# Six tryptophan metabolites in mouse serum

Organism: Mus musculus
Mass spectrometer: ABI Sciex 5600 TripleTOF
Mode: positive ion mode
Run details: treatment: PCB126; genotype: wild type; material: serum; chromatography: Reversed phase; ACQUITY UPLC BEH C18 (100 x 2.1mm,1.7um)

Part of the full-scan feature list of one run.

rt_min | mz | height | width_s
15.80 | 904.5638 | 1.4e3 | 17
15.80 | 723.0560 | 1.4e3 | 14
15.80 | 825.4847 | 1.4e3 | 14
15.80 | 399.2619 | 1.2e3 | 14
15.80 | 829.5520 | 1.1e3 | 12
15.80 | 783.5168 | 1.1e3 | 10
15.80 | 389.2543 | 1.0e3 | 31
15.80 | 250.1781 | 1.0e3 | 10
15.80 | 478.3338 | 8.3e2 | 19
15.80 | 387.2365 | 6.7e2 | 12
15.80 | 447.3380 | 5.9e2 | 17
15.80 | 890.5780 | 5.9e2 | 12
15.80 | 108.0804 | 4.7e2 | 14
15.84 | 385.2944 | 1.9e3 | 19
15.84 | 468.3909 | 1.8e3 | 12
15.84 | 384.2935 | 1.7e3 | 29
15.84 | 741.5353 | 1.5e3 | 14
15.84 | 732.0380 | 1.4e3 | 17
15.84 | 814.5610 | 1.3e3 | 12
15.84 | 733.0394 | 1.1e3 | 14
15.84 | 341.2674 | 1.0e3 | 10
15.84 | 315.1794 | 8.7e2 | 14
15.88 | 594.4536 | 2.2e3 | 24
15.88 | 352.7947 | 2.0e3 | 55
15.88 | 792.5658 | 1.9e3 | 17
15.88 | 383.7920 | 1.8e3 | 21
15.88 | 381.2528 | 1.7e3 | 14
15.88 | 399.7654 | 1.3e3 | 29
15.88 | 890.5232 | 1.3e3 | 12
15.88 | 380.3393 | 1.0e3 | 12
15.88 | 616.4355 | 7.8e2 | 10
15.88 | 521.3452 | 7.8e2 | 50
15.92 | 415.3216 | 1.5e3 | 14
15.92 | 595.3736 | 7.8e2 | 17
15.96 | 619.2965 | 1.9e3 | 17
15.96 | 289.1520 | 1.6e3 | 12
15.96 | 487.2834 | 8.7e2 | 10
16.00 | 289.6512 | 2.1e3 | 10
16.04 | 608.3247 | 2.0e3 | 14
16.04 | 641.4383 | 1.8e3 | 14
16.04 | 848.5058 | 1.6e3 | 17
16.04 | 310.1648 | 1.4e3 | 12
16.04 | 601.2797 | 1.3e3 | 26
16.04 | 526.2926 | 1.2e3 | 19
16.04 | 309.6622 | 1.0e3 | 10
16.08 | 625.4584 | 2.2e3 | 7
16.08 | 526.2983 | 1.4e3 | 19
16.08 | 826.4932 | 1.3e3 | 52
16.08 | 640.9381 | 1.1e3 | 19
16.08 | 345.3376 | 8.1e2 | 29
16.12 | 402.2667 | 2.0e3 | 50
16.12 | 373.2204 | 1.6e3 | 17
16.12 | 614.3473 | 1.5e3 | 17
16.12 | 754.5437 | 1.0e3 | 12
16.12 | 293.1960 | 7.5e2 | 38
16.16 | 237.2221 | 2.1e3 | 14
16.16 | 774.5620 | 1.8e3 | 21
16.16 | 480.3840 | 1.7e3 | 7
16.16 | 732.0396 | 1.4e3 | 12
16.16 | 824.5706 | 1.4e3 | 50
16.16 | 800.5202 | 9.6e2 | 14
16.16 | 447.3358 | 9.6e2 | 12
16.16 | 860.5333 | 8.3e2 | 31
16.16 | 787.5275 | 7.7e2 | 24
16.16 | 561.3759 | 7.5e2 | 17
16.16 | 910.5430 | 7.2e2 | 19
16.20 | 383.7904 | 1.6e3 | 19
16.20 | 381.2525 | 1.3e3 | 26
16.20 | 825.4852 | 1.2e3 | 21
16.20 | 380.7531 | 1.1e3 | 14
16.20 | 701.3530 | 1.1e3 | 10
16.20 | 794.5512 | 1.1e3 | 21
16.20 | 728.5678 | 1.0e3 | 21
16.20 | 742.5477 | 9.5e2 | 24
16.20 | 715.0676 | 8.0e2 | 12
16.20 | 894.5495 | 5.9e2 | 24
16.20 | 184.9862 | 5.3e2 | 69
16.24 | 704.4538 | 1.7e3 | 26
16.24 | 502.3167 | 1.3e3 | 10
16.24 | 722.5590 | 1.0e3 | 19
16.24 | 441.3002 | 9.7e2 | 17
16.24 | 399.2594 | 9.7e2 | 43
16.24 | 301.1635 | 8.3e2 | 50
16.24 | 273.1668 | 8.0e2 | 19
16.24 | 512.3453 | 5.6e2 | 29
16.28 | 383.3342 | 1.3e3 | 10
16.28 | 347.1963 | 1.1e3 | 10
16.28 | 890.5214 | 1.1e3 | 19
16.28 | 531.3666 | 5.7e2 | 21
16.28 | 842.5191 | 5.3e2 | 17
16.32 | 655.4437 | 1.3e3 | 10
16.32 | 869.5404 | 1.2e3 | 81
16.32 | 654.9439 | 9.6e2 | 10
16.32 | 872.5650 | 9.4e2 | 17
16.32 | 850.5389 | 8.9e2 | 12
16.32 | 820.5468 | 8.9e2 | 17
16.32 | 365.3235 | 7.7e2 | 12
16.32 | 727.4336 | 7.5e2 | 21
16.32 | 884.5308 | 6.9e2 | 26
16.32 | 305.1577 | 6.9e2 | 12
16.32 | 810.5317 | 6.7e2 | 57
16.32 | 402.7645 | 5.6e2 | 31
16.32 | 889.5657 | 5.2e2 | 17
16.36 | 652.4235 | 1.1e3 | 19
16.36 | 622.4131 | 8.4e2 | 24
16.36 | 644.3955 | 7.3e2 | 24
16.36 | 329.1953 | 6.7e2 | 59
16.36 | 766.5336 | 6.6e2 | 14
16.36 | 544.3425 | 6.5e2 | 48
16.36 | 483.3571 | 6.2e2 | 33
16.36 | 799.5686 | 6.0e2 | 57
16.36 | 479.3326 | 5.5e2 | 14
16.36 | 395.2627 | 5.4e2 | 24
16.36 | 118.0860 | 3.3e2 | 52
16.39 | 634.4821 | 8.0e2 | 29
16.39 | 893.5344 | 6.7e2 | 26
16.39 | 674.2984 | 6.5e2 | 10
16.39 | 313.9056 | 3.7e2 | 14
16.43 | 720.5768 | 2.2e3 | 40
16.43 | 300.2911 | 1.7e3 | 10
16.43 | 359.2965 | 1.7e3 | 14
16.43 | 846.6034 | 8.6e2 | 57
16.47 | 580.4359 | 1.9e3 | 17
16.47 | 839.5662 | 3.5e2 | 21
16.51 | 317.1802 | 1.6e3 | 7
16.51 | 794.5389 | 7.2e2 | 55
16.51 | 788.5469 | 6.6e2 | 38
16.51 | 602.4189 | 6.0e2 | 14
16.51 | 656.3902 | 5.5e2 | 29
16.51 | 236.1668 | 5.1e2 | 36
16.51 | 299.2608 | 3.6e2 | 12
16.55 | 508.3790 | 2.1e3 | 7
16.55 | 829.5570 | 1.1e3 | 26
16.55 | 634.4124 | 7.7e2 | 31
16.55 | 849.5693 | 6.9e2 | 40
16.55 | 586.4219 | 5.5e2 | 40
16.55 | 304.1770 | 5.3e2 | 17
16.55 | 862.5476 | 5.2e2 | 24
16.55 | 453.3056 | 5.0e2 | 50
16.55 | 173.0790 | 3.6e2 | 36
16.55 | 197.0789 | 3.1e2 | 14
16.55 | 133.9297 | 2.7e2 | 14
16.59 | 773.5550 | 1.3e3 | 36
16.59 | 427.2835 | 1.0e3 | 7
16.59 | 505.3357 | 5.7e2 | 17
16.59 | 629.4055 | 5.1e2 | 26
16.59 | 896.5674 | 5.1e2 | 17
16.59 | 496.4220 | 4.8e2 | 14
16.63 | 283.2638 | 2.0e3 | 14
16.63 | 806.5237 | 6.7e2 | 14
16.63 | 414.7575 | 4.5e2 | 19
16.63 | 447.2954 | 4.1e2 | 40
16.63 | 485.1151 | 3.4e2 | 14
16.63 | 100.9563 | 3.2e2 | 21
16.67 | 533.3795 | 1.5e3 | 10
16.71 | 648.4265 | 5.3e2 | 26
16.75 | 427.3253 | 8.0e2 | 19
16.75 | 847.6090 | 6.3e2 | 57
16.75 | 431.3903 | 5.2e2 | 31
16.75 | 801.5536 | 4.5e2 | 36
16.79 | 439.2386 | 1.9e3 | 12
16.79 | 197.1195 | 1.9e3 | 10
16.79 | 309.2805 | 1.6e3 | 17
16.79 | 413.2019 | 1.1e3 | 10
16.79 | 291.2692 | 1.1e3 | 17
16.79 | 265.2513 | 1.1e3 | 10
16.79 | 281.2484 | 1.1e3 | 14
16.79 | 807.5749 | 9.0e2 | 38
16.79 | 853.6478 | 7.6e2 | 14
16.79 | 325.1642 | 7.5e2 | 14
16.79 | 451.2177 | 7.2e2 | 12
16.79 | 777.5312 | 6.1e2 | 14
16.79 | 583.4039 | 5.5e2 | 19
16.79 | 718.4713 | 5.1e2 | 31
16.79 | 269.1376 | 4.0e2 | 17
16.79 | 145.9546 | 3.9e2 | 36
16.79 | 122.9635 | 3.2e2 | 31
16.83 | 381.3536 | 1.9e3 | 57
16.83 | 367.2723 | 9.4e2 | 24
16.83 | 423.2599 | 9.3e2 | 31
16.83 | 608.3983 | 7.4e2 | 14
16.83 | 313.1621 | 6.5e2 | 29
16.83 | 636.4299 | 6.2e2 | 14
16.83 | 890.5728 | 5.9e2 | 40
16.83 | 789.5490 | 4.9e2 | 29
16.83 | 542.3954 | 4.0e2 | 24
16.83 | 249.1855 | 4.0e2 | 26
16.83 | 288.6720 | 3.7e2 | 17
16.83 | 150.1278 | 3.2e2 | 52
16.83 | 116.0706 | 2.8e2 | 26
16.83 | 524.3102 | 2.4e2 | 17
16.87 | 326.3076 | 1.4e3 | 14
16.87 | 872.5673 | 7.7e2 | 33
16.87 | 382.2766 | 5.5e2 | 55
16.87 | 624.4467 | 4.8e2 | 26
16.87 | 659.2876 | 4.6e2 | 36
16.87 | 962.5668 | 3.0e2 | 26
16.91 | 570.4603 | 9.6e2 | 17
16.91 | 855.5550 | 5.1e2 | 40
16.91 | 521.3444 | 5.0e2 | 38
